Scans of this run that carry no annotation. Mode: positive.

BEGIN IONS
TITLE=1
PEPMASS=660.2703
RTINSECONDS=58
97.0260 13
115.0374 6
127.0842 5
133.0473 12
136.0487 7
152.0583 8
155.0859 4
200.1286 17
210.0955 9
211.0565 6
212.0715 4
218.1398 10
227.0409 4
228.1251 11
246.1347 100
247.1370 9
248.0589 6
254.1181 4
264.1420 6
303.1639 7
333.7135 4
339.1690 6
341.1001 5
353.1081 5
358.1519 4
367.1130 4
378.1735 17
381.1358 6
396.1871 4
463.5442 4
464.2122 4
499.2653 5
519.2397 4
523.0997 4
545.0374 5
584.2327 4
END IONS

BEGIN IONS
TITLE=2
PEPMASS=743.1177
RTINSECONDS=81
82.9678 4
105.0710 18
110.9792 4
122.0994 16
129.1036 4
178.0840 3
180.0254 3
204.0881 4
226.1258 4
315.9138 3
336.0817 3
375.2490 4
385.0285 4
395.9587 3
403.1577 3
487.5890 3
488.5700 3
489.6815 3
496.5482 4
498.2780 4
501.2391 4
514.0558 3
544.1430 4
544.2934 4
557.3436 3
600.2009 7
605.8575 4
613.9922 3
622.0330 100
622.5995 4
623.0317 13
640.8761 3
651.2055 3
660.2740 4
718.7103 6
741.3434 3
END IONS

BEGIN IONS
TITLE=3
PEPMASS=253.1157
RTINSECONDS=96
84.0829 4
84.9598 6
97.0719 4
98.0960 5
103.0527 5
108.0243 5
110.0715 5
112.0257 6
112.0899 5
114.1027 4
118.9455 5
120.0794 100
121.0834 12
122.0601 4
131.0491 4
132.0511 5
132.0858 6
133.0838 4
136.0380 4
136.0747 5
139.0887 5
146.0625 6
148.1111 4
149.0598 5
163.0856 4
164.1078 5
166.0850 15
168.1142 4
173.7919 5
191.1203 5
195.1124 7
207.1087 6
208.1156 5
236.0693 6
236.1477 5
242.0615 4
END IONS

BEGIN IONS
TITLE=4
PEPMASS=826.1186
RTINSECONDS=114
96.0458 2
116.0617 2
132.0788 2
146.0594 6
147.0652 3
166.0506 2
188.0702 36
190.0750 4
205.0977 16
206.1031 3
248.0749 2
358.1681 3
459.3571 2
460.2058 2
550.6335 3
569.4581 2
578.5986 2
581.5152 2
617.0544 2
622.0271 100
623.0337 11
626.4039 2
644.0120 2
656.3042 3
685.0013 3
694.0789 2
730.3624 2
819.4067 3
END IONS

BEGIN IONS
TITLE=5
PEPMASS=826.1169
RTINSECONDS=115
146.0586 8
188.0701 26
189.0714 3
205.0999 12
206.1035 2
384.6805 2
540.0029 2
581.0968 2
622.0285 100
623.0322 19
624.0409 3
END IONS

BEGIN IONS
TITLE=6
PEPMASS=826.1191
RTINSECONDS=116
118.0631 4
159.0935 2
188.0700 35
189.0722 5
205.0975 12
206.0965 2
574.7217 2
622.0303 100
623.0312 20
624.0353 3
END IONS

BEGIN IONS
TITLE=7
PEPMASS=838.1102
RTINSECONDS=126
155.0789 14
188.0698 18
227.0779 9
249.0220 8
267.1009 11
279.0673 7
313.0486 8
389.1423 9
444.2025 5
445.0771 9
461.5616 11
482.4926 11
487.9854 8
504.2070 10
519.2104 9
527.1104 7
558.0676 13
560.5233 10
560.8826 5
601.2755 9
613.3807 11
640.6034 10
644.0058 100
645.0114 26
646.0017 9
665.3013 10
669.6607 10
681.8588 11
720.0425 16
724.3604 11
735.2455 8
766.3358 6
828.8995 7
829.0348 6
836.4073 7
END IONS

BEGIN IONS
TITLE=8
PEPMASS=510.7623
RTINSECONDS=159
86.0966 49
104.0526 15
110.0697 21
129.1059 19
143.1169 21
155.1176 20
159.0921 26
165.0999 18
188.0714 100
197.1259 18
201.1020 14
205.0977 25
211.1416 16
213.1292 17
226.1126 15
236.1094 15
238.1414 15
244.1176 17
253.1236 19
281.1177 15
288.1549 16
302.0924 14
313.1831 15
318.1338 20
318.1812 16
322.1859 16
333.1480 15
337.1844 17
346.0583 14
414.1735 16
422.2538 17
427.2182 15
439.2178 19
440.2416 16
475.2507 15
486.3287 14
END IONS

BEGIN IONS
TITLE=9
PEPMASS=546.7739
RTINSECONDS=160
84.0803 11
86.0997 8
104.0539 10
129.1004 9
132.0794 6
143.1208 5
159.0899 18
183.1484 41
185.1666 5
188.0698 100
189.0802 10
203.1044 6
205.0960 35
206.1006 7
211.1421 21
215.1216 7
217.0795 6
240.1343 5
263.1347 5
285.1548 5
309.1542 5
318.1801 8
342.1871 9
354.1425 5
379.1755 5
415.2342 12
416.2348 5
428.2141 5
440.2021 6
446.2248 5
462.2401 5
464.2386 5
486.2366 5
511.2578 6
512.2371 5
545.1973 6
END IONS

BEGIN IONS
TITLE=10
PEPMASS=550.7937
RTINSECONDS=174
86.0974 44
102.0567 29
115.0828 16
116.0695 16
136.0791 12
143.1176 13
155.0813 24
159.0781 12
181.1016 12
183.1475 22
184.0967 11
213.0829 28
219.1330 11
227.1065 13
230.1142 100
231.1171 16
235.1453 33
246.1697 14
294.1439 14
337.2245 38
338.2274 16
346.1078 11
365.2132 47
369.1269 13
372.1911 17
377.0564 12
387.9006 13
435.2749 20
458.3072 12
484.2874 17
487.2133 11
488.9527 11
497.1540 14
500.2903 11
522.5218 11
548.3622 11
END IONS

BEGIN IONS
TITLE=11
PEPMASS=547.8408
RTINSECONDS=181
86.0964 47
144.0711 11
156.0857 11
159.0952 14
169.1316 21
183.1495 34
228.1002 13
228.1237 12
231.1698 32
240.1573 20
261.1036 12
300.1688 11
302.1855 12
313.6868 18
318.7046 10
328.1842 13
335.0477 10
341.0381 12
353.9886 12
362.2173 41
370.2361 11
376.2155 100
376.7214 25
384.2686 13
388.2397 13
389.2120 16
395.0788 11
407.2094 12
408.9955 14
418.7633 16
422.4648 10
431.4347 14
440.0877 11
452.4556 11
512.2056 14
535.2150 10
END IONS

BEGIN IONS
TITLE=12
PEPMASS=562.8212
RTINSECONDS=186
102.0566 15
118.0838 38
126.0559 20
129.0665 19
171.1495 63
173.1581 19
195.1105 21
199.1074 51
199.1425 40
217.1346 22
227.1017 100
245.1285 66
246.1314 34
278.1722 32
292.1749 14
314.1959 15
318.1840 14
341.2512 16
342.1816 20
343.1841 23
344.1794 85
345.1872 26
355.1591 26
358.2225 14
393.2403 17
427.2743 22
455.2025 14
455.2649 96
455.3117 14
456.2668 27
457.2779 16
472.2904 17
473.2939 16
531.9500 14
555.3338 20
559.2926 14
END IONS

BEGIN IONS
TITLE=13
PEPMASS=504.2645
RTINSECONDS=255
162.1084 5
162.9180 7
198.8955 7
223.0645 5
240.9099 4
265.9835 5
268.1136 7
272.9959 7
305.1899 5
309.8665 5
324.9283 11
347.2143 9
356.9226 10
378.9872 8
382.1789 6
398.8694 6
399.1547 7
400.2487 6
407.0306 4
417.2225 4
418.7921 5
424.2417 4
426.2705 7
429.8327 10
442.2527 10
446.5061 4
455.2627 6
459.2490 8
468.2479 10
470.2346 4
478.2802 4
479.9880 6
486.2536 27
487.2548 5
488.2654 6
504.2643 100
END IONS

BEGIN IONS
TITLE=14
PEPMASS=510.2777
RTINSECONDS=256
136.0798 9
163.0044 15
195.1486 12
196.9440 7
219.0134 7
225.1648 11
245.1063 9
247.0458 8
272.1045 12
293.1154 8
307.0174 9
314.9795 5
326.1269 8
337.2588 11
353.8223 10
368.1733 9
378.4384 8
395.8600 8
424.8824 10
426.8282 9
430.2417 6
458.2441 9
461.2376 8
472.2620 9
474.2583 10
474.2911 16
492.0554 10
502.9392 10
504.2533 8
507.2714 11
508.2840 9
510.2734 100
END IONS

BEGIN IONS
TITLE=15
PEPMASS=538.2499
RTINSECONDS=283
123.0407 9
149.0412 13
150.8943 10
196.1058 8
214.9062 8
216.9399 15
238.9327 9
259.1328 9
268.8729 6
309.0458 6
334.9491 5
383.8238 12
386.8615 8
389.1052 8
418.9062 7
419.8975 9
434.0537 11
449.0312 12
457.2310 6
483.1756 8
488.1717 13
492.2903 9
496.7864 14
502.2314 16
503.2325 14
504.2352 7
520.2397 26
521.2516 8
538.2476 100
END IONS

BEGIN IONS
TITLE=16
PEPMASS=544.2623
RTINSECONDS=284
99.0835 11
132.9282 9
134.9426 8
135.0290 6
160.0324 8
175.0701 5
189.0774 8
226.9449 8
260.9488 10
282.1233 13
284.8427 7
294.8907 5
299.1501 5
306.9032 7
342.8868 8
365.0234 7
365.8947 5
395.1961 7
410.8361 5
426.0268 10
431.9368 8
442.9586 4
478.9517 11
510.2401 4
530.3901 5
542.2382 6
544.2655 100
END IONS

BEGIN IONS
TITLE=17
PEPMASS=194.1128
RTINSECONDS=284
76.9280 5
77.0423 9
84.9577 10
94.0672 9
95.0600 10
99.0626 10
106.0718 8
107.0471 72
108.9872 7
111.0971 8
119.0123 9
124.1106 7
135.0434 100
136.0479 10
137.0493 9
137.0706 8
137.0986 8
155.9725 6
170.9635 10
188.9294 13
190.9301 6
END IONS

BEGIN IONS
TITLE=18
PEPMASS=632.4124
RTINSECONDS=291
147.1144 2
245.1514 4
337.2534 3
355.2626 100
356.2667 30
357.2705 4
373.2732 22
374.2767 6
429.2284 3
431.2749 20
432.2815 6
447.2415 14
448.2419 5
465.2503 32
466.2493 10
467.2518 3
483.2649 7
END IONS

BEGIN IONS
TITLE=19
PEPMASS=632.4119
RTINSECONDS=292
147.1140 2
213.1676 4
245.1520 3
337.2544 5
355.2627 100
356.2650 26
357.2731 4
373.2725 21
374.2769 8
410.2546 3
428.2643 2
431.2763 17
432.2791 4
447.2425 13
448.2441 5
465.2524 23
466.2547 6
467.2540 2
483.2635 5
END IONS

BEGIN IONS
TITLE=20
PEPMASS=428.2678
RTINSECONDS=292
145.1012 2
147.1169 3
159.1171 4
199.1474 4
213.1620 6
227.1763 3
241.1949 2
245.1547 7
247.1677 2
261.1846 3
319.2450 2
337.2520 3
355.2629 100
356.2665 27
357.2695 4
373.2725 4
393.2112 2
411.2253 6
END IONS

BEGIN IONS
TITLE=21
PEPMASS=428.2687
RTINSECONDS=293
159.1167 3
213.1633 3
227.1414 3
227.1800 3
241.1964 2
245.1524 6
247.1676 2
273.1861 2
319.2413 2
337.2526 4
355.2631 100
356.2672 30
357.2672 4
373.2736 6
374.2774 2
411.2209 6
END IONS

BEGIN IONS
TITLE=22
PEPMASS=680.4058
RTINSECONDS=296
86.0956 3
214.0996 4
245.1539 3
259.1702 3
271.1229 3
355.2639 100
356.2654 17
357.2773 6
373.0422 3
373.2740 29
374.2781 9
386.0775 3
401.2632 3
410.2520 4
419.2620 9
428.7668 5
428.9161 3
429.2353 5
431.2867 7
437.7731 3
447.2436 17
453.2601 4
456.3584 3
457.2571 3
463.2057 3
465.2490 29
466.2593 7
467.2585 3
483.2611 7
487.3945 3
497.2993 3
632.3970 3
632.9113 6
642.3842 3
651.3894 6
651.8972 3
END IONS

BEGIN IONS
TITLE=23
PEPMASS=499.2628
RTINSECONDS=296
199.1458 4
200.1045 2
235.1360 2
242.1972 2
283.1453 3
301.0939 2
339.2826 4
341.1740 2
349.1322 2
355.2625 6
372.1690 3
387.1272 3
400.2380 3
415.2363 2
417.2419 3
426.2441 2
435.2492 4
436.2495 4
444.1880 4
445.2359 2
447.2463 3
448.2555 2
452.2309 3
453.2599 100
454.2606 22
455.2655 3
456.9510 2
464.2844 6
468.2626 3
469.2411 2
471.2695 10
485.2620 2
END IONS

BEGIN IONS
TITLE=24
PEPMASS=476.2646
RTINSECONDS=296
95.0875 4
99.0434 4
101.0709 4
134.1119 4
135.1172 4
147.1199 8
173.1385 5
199.1328 4
224.1513 4
254.2113 5
259.1671 9
305.0447 5
319.2429 5
355.2655 100
356.2633 31
357.2705 9
373.2728 7
387.4541 4
401.7554 8
402.7361 5
413.2369 5
429.2029 5
429.2265 7
430.2386 7
431.2779 7
432.2771 40
433.2866 6
434.2872 4
437.2494 9
447.2406 49
448.2439 20
456.2416 5
465.2526 58
465.3822 4
466.2553 10
476.2713 5
END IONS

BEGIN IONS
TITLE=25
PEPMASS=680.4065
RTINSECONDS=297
142.0852 3
194.0818 4
227.1458 4
267.1647 5
355.2632 100
356.2665 30
357.2716 9
373.2702 11
374.2745 9
419.2612 3
425.7665 6
428.2643 5
428.7654 5
431.2667 5
447.2469 7
448.2479 7
449.2452 4
453.2621 6
465.2502 27
465.7310 7
466.2466 9
483.2627 6
514.3324 4
542.2519 4
584.7114 4
588.3430 4
588.8829 4
617.1905 4
617.3054 4
633.3887 5
633.5284 4
642.8752 6
651.3914 7
654.8527 4
673.3743 7
677.2829 5
END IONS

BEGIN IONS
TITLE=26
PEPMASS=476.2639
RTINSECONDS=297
81.0712 4
131.0800 4
160.1177 4
163.1475 4
173.1319 7
199.1482 5
227.1763 5
232.9245 4
245.1538 9
247.1702 4
276.1171 5
325.7136 4
355.2621 100
356.2660 15
373.2823 6
374.2782 5
380.8675 5
403.2533 6
407.1651 4
427.1817 5
428.2133 4
429.2406 6
431.2723 11
432.2844 12
437.2727 8
447.2402 49
448.2426 20
448.7156 4
453.2555 7
456.2491 4
456.7358 6
457.2563 5
465.2108 4
465.2532 63
466.2582 17
467.2690 5
END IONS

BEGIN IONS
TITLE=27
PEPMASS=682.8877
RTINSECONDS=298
107.9683 6
158.9627 6
195.1360 6
241.0887 12
326.1677 6
355.2631 100
356.2656 15
357.1754 6
373.2715 38
374.2648 16
401.2444 7
402.2703 7
410.7528 6
419.2676 11
428.2703 9
428.7656 10
431.2780 7
437.2574 7
447.2482 17
449.2273 7
465.2545 19
488.7900 8
531.2075 9
549.1847 8
549.9795 6
608.6633 6
609.2864 7
623.9236 10
632.9090 8
633.4191 10
637.2224 8
653.3889 7
663.3779 6
680.3637 6
681.1378 7
682.8933 6
END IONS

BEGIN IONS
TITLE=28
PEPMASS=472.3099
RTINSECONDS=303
93.0690 30
110.9729 28
149.0701 32
213.1627 41
218.8819 26
234.1563 24
248.9166 26
279.1410 36
331.1740 16
356.9913 24
370.9438 14
397.2711 53
425.0588 22
431.2864 100
432.2330 14
438.2977 21
447.0541 16
449.2460 17
449.2880 38
455.2962 23
456.3077 19
END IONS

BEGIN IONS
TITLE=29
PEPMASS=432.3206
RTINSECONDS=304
90.9473 30
90.9729 42
99.9847 44
105.0688 49
115.0379 33
121.1016 55
168.9300 47
185.1347 26
212.1026 46
218.1082 28
227.1778 63
233.1494 55
252.1482 31
260.9319 38
271.0053 28
275.0658 36
286.9124 43
304.1870 39
305.0042 35
312.8932 32
339.2629 26
341.2737 20
368.9685 48
399.0674 41
414.2993 100
END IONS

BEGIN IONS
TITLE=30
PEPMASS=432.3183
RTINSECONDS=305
90.9749 42
91.0508 58
106.0010 49
121.1020 58
159.1107 33
161.1322 58
203.1406 43
204.1811 64
211.1476 66
217.1666 70
226.1354 100
227.1775 39
228.0993 49
229.1956 42
241.0016 88
321.2928 57
336.8018 40
337.7135 33
339.1144 49
339.2686 52
357.2115 81
405.2646 72
413.2495 66
414.2894 87
430.2675 49
END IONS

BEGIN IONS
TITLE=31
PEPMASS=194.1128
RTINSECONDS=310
77.0398 4
89.0358 5
97.9662 7
98.9867 6
100.0756 5
107.0468 47
108.0476 7
110.0817 11
115.0078 8
133.0302 7
133.1251 4
135.0444 100
136.0484 17
177.1398 8
END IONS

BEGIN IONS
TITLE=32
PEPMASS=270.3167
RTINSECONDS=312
83.0850 11
116.0011 7
119.0827 13
151.0033 9
154.9365 10
158.1936 11
158.9325 15
160.9202 9
170.9547 13
181.1011 12
186.2196 46
188.9147 9
192.0018 12
196.9005 10
200.8533 6
216.9382 11
227.0893 12
245.0912 8
253.0439 11
263.1115 9
265.9409 16
267.0867 7
270.3130 100
END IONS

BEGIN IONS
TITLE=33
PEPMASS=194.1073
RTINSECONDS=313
107.0476 48
111.0934 8
116.9395 8
125.0695 6
133.9227 7
135.0431 100
142.9657 8
154.9382 7
161.0148 12
179.0764 5
END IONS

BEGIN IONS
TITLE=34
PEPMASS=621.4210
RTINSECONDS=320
125.9902 4
206.9686 3
208.9665 4
269.9352 7
269.9990 3
274.9326 4
287.9494 4
289.9417 8
291.9364 4
292.9155 4
309.9524 4
311.9495 4
329.9513 4
331.9549 9
351.9608 14
352.9525 3
353.9520 4
371.9704 3
373.9643 5
393.9711 19
395.9642 4
413.9785 15
414.9739 4
415.9725 15
455.9895 25
457.9878 7
473.9964 3
475.9924 28
477.0022 3
477.9847 41
478.9866 6
540.0061 100
541.0086 15
558.0162 36
559.0126 4
602.0267 5
END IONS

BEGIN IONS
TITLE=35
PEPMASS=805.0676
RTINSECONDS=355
357.2787 3
415.2817 100
416.2853 22
417.2886 2
433.2920 18
434.2954 3
608.4169 3
608.9191 2
END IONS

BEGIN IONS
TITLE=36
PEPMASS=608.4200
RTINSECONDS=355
119.0837 2
135.1182 4
195.1398 3
203.1789 2
209.1537 2
215.1766 2
229.1954 3
261.1865 3
275.1994 6
357.2776 100
358.2815 24
359.2804 4
403.2654 3
412.2751 4
412.7769 5
413.2374 2
431.2471 12
432.2496 2
449.2555 24
450.2597 9
451.2618 3
467.2666 17
468.2745 3
608.4189 4
END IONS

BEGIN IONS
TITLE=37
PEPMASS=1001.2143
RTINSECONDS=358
357.2808 10
358.2815 5
590.4091 2
599.4206 5
599.9089 4
608.4207 100
608.9214 66
609.4225 34
609.9255 11
610.4186 5
805.5317 3
823.5347 7
825.5516 3
END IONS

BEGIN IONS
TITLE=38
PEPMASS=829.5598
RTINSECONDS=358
184.0731 15
339.2617 3
357.2852 4
415.2826 14
416.2785 4
417.2793 2
433.2832 6
437.1943 35
437.2620 100
437.3859 3
438.1915 14
438.2665 26
439.2693 6
455.2719 4
627.4013 2
628.8969 2
629.8920 2
635.8754 2
672.1945 2
757.5139 3
759.5117 3
825.5601 4
829.5549 21
END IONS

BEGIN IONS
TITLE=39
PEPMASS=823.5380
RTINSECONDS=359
95.0843 5
112.0865 5
156.0855 6
184.0674 6
296.1659 5
357.2752 6
397.3722 5
415.2749 26
416.2844 5
418.3002 5
429.2186 5
431.2476 31
432.2496 17
433.2474 8
433.2885 4
437.1989 11
437.2614 57
438.1916 5
449.2565 28
450.2543 5
453.2668 6
467.2657 11
468.2690 7
469.2831 4
514.2953 5
574.9950 5
591.3804 11
600.3586 5
601.8823 4
609.3871 11
627.3870 8
627.8936 8
628.9155 4
633.3475 5
775.3937 4
823.5391 100
END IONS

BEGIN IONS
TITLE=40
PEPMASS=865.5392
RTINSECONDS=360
80.9470 20
82.9469 10
90.9780 7
126.0535 7
226.9466 6
264.1694 7
282.2657 7
360.2966 7
394.2122 6
415.2959 6
437.2655 41
438.2736 13
440.2837 7
449.2415 5
473.2354 100
473.3109 6
474.2421 32
475.2389 38
476.2446 18
483.1834 6
492.2269 6
497.2163 6
507.1309 7
531.1717 6
538.2773 6
543.2882 8
548.2620 6
551.2527 7
573.2396 12
593.2399 7
600.8928 5
655.3627 6
677.2327 6
761.1821 6
825.5575 12
829.5198 5
END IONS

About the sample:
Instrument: maXis
Extract: methanol
Strain: Lactobacillus vaginalis EX336960VC11
Run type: medium control
Medium: fecal culture medium with bile salts
Method: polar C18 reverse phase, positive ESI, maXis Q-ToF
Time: 72 h anaerobic incubation
Title: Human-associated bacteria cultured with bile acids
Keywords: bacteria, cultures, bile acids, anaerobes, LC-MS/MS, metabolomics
